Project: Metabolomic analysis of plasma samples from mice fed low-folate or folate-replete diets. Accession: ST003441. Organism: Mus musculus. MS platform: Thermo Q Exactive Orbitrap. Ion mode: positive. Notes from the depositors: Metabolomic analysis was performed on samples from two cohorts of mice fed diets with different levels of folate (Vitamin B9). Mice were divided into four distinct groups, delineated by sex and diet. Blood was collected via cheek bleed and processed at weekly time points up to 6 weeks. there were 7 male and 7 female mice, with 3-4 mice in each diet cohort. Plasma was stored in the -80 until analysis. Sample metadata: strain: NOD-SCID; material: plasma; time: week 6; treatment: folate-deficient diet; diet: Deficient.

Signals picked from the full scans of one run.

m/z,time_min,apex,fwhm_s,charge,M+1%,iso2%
858.493,13.98,1.4e5,7,-,-,-
915.589,13.98,1.3e5,10,-,-,-
915.725,13.98,1.2e5,9,-,-,-
975.135,14.00,2.8e5,9,-,-,-
910.194,14.00,2.4e5,16,-,-,-
803.289,14.00,2.2e5,18,-,-,-
980.990,14.00,9.8e4,17,-,-,-
858.555,14.00,9.6e4,16,-,-,-
910.260,14.02,3.0e5,13,-,-,-
910.395,14.02,2.9e5,10,-,-,-
975.352,14.02,2.8e5,28,-,-,-
910.594,14.02,2.3e5,10,-,-,-
175.111,14.02,2.0e5,6,-,-,-
910.527,14.02,1.6e5,25,-,-,-
953.911,14.02,1.1e5,12,-,-,-
860.929,14.02,8.8e4,10,-,-,-
975.207,14.04,2.3e5,25,-,-,-
853.745,14.04,1.4e5,10,-,-,-
405.199,14.04,6.0e4,19,-,-,-
803.407,14.06,2.7e5,15,-,-,-
910.127,14.06,2.5e5,15,3,139,-
803.231,14.06,2.1e5,16,-,-,-
975.064,14.06,1.8e5,16,-,-,-
795.093,14.06,9.0e4,7,-,-,-
175.182,14.08,1.5e5,14,-,-,-
980.116,14.08,1.1e5,8,-,-,-
393.290,14.08,6.3e4,83,-,-,-
175.127,14.10,3.9e5,19,-,-,-
910.325,14.10,3.6e5,16,-,-,-
175.129,14.10,1.6e5,22,-,-,-
918.462,14.10,1.4e5,18,-,-,-
776.244,14.10,1.1e5,8,-,-,-
387.209,14.10,5.9e4,12,-,-,-
116.071,14.12,3.8e5,25,-,-,-
70.065,14.12,2.6e5,11,-,-,-
803.172,14.12,2.1e5,8,-,-,-
235.057,14.12,1.2e5,14,-,-,-
238.115,14.12,1.2e5,22,-,-,-
758.717,14.12,1.0e5,6,-,-,-
198.104,14.12,7.4e4,13,-,-,-
241.065,14.12,6.4e4,14,-,-,-
853.370,14.14,3.0e5,16,-,-,-
157.108,14.14,1.4e5,22,-,-,-
918.196,14.14,1.1e5,10,-,-,-
213.075,14.14,1.0e5,16,-,-,-
259.075,14.14,9.6e4,12,-,-,-
185.119,14.14,8.9e4,21,-,-,-
393.194,14.14,7.7e4,6,-,-,-
208.191,14.14,6.5e4,6,-,-,-
219.083,14.16,6.1e5,17,-,-,-
386.206,14.16,4.1e5,21,-,-,-
853.681,14.16,1.8e5,14,-,-,-
179.090,14.16,1.7e5,18,-,-,-
758.773,14.16,1.5e5,12,-,-,-
371.212,14.16,1.4e5,12,-,-,-
254.092,14.16,6.8e4,13,-,-,-
175.112,14.18,3.9e5,19,-,-,-
975.277,14.18,2.0e5,13,-,-,-
253.096,14.18,1.0e5,23,-,-,-
185.136,14.18,7.5e4,8,-,-,-
396.214,14.18,7.0e4,12,-,-,-
207.109,14.20,2.2e5,17,-,-,-
184.124,14.22,5.0e5,21,-,-,-
184.130,14.22,1.4e5,22,-,-,-
167.104,14.22,1.4e5,19,-,-,-
229.091,14.22,1.2e5,16,-,-,-
931.294,14.22,8.4e4,18,-,-,-
384.221,14.22,7.7e4,141,-,-,-
180.074,14.22,7.0e4,7,-,-,-
70.065,14.24,2.0e5,12,-,-,-
189.148,14.24,7.3e4,73,-,-,-
138.105,14.26,1.3e5,19,-,-,-
758.566,14.26,8.0e4,24,-,-,-
175.125,14.28,3.3e5,22,-,-,-
199.169,14.28,6.3e4,38,-,-,-
251.047,14.30,6.1e4,10,-,-,-
930.888,14.32,8.0e4,11,-,-,-
617.178,14.32,5.8e4,8,-,-,-
803.290,14.34,9.5e4,24,-,-,-
910.195,14.38,1.3e5,16,-,-,-
910.129,14.38,1.3e5,12,-,-,-
969.321,14.38,1.1e5,6,-,-,-
141.051,14.40,6.6e4,125,-,-,-
975.209,14.50,9.2e4,16,-,-,-
769.103,14.52,8.1e4,13,-,-,-
659.376,14.54,1.3e5,12,-,-,-
136.076,14.54,6.4e4,76,-,-,-
138.055,14.58,2.9e5,102,-,-,-
803.348,14.61,8.0e4,17,-,-,-
659.662,14.61,6.7e4,15,-,-,-
189.135,14.65,2.6e5,20,-,-,-
616.175,14.69,2.0e5,63,1,42,-
943.039,14.69,8.6e4,11,-,-,-
251.047,14.71,7.4e4,11,-,-,-
910.192,14.71,6.3e4,13,-,-,-
674.231,14.73,1.7e5,88,1,28,-
80.049,14.73,6.2e4,44,-,-,-
151.112,14.73,5.6e4,7,-,-,-
220.925,14.75,6.9e4,96,-,-,-
142.086,14.83,6.5e4,17,-,-,-
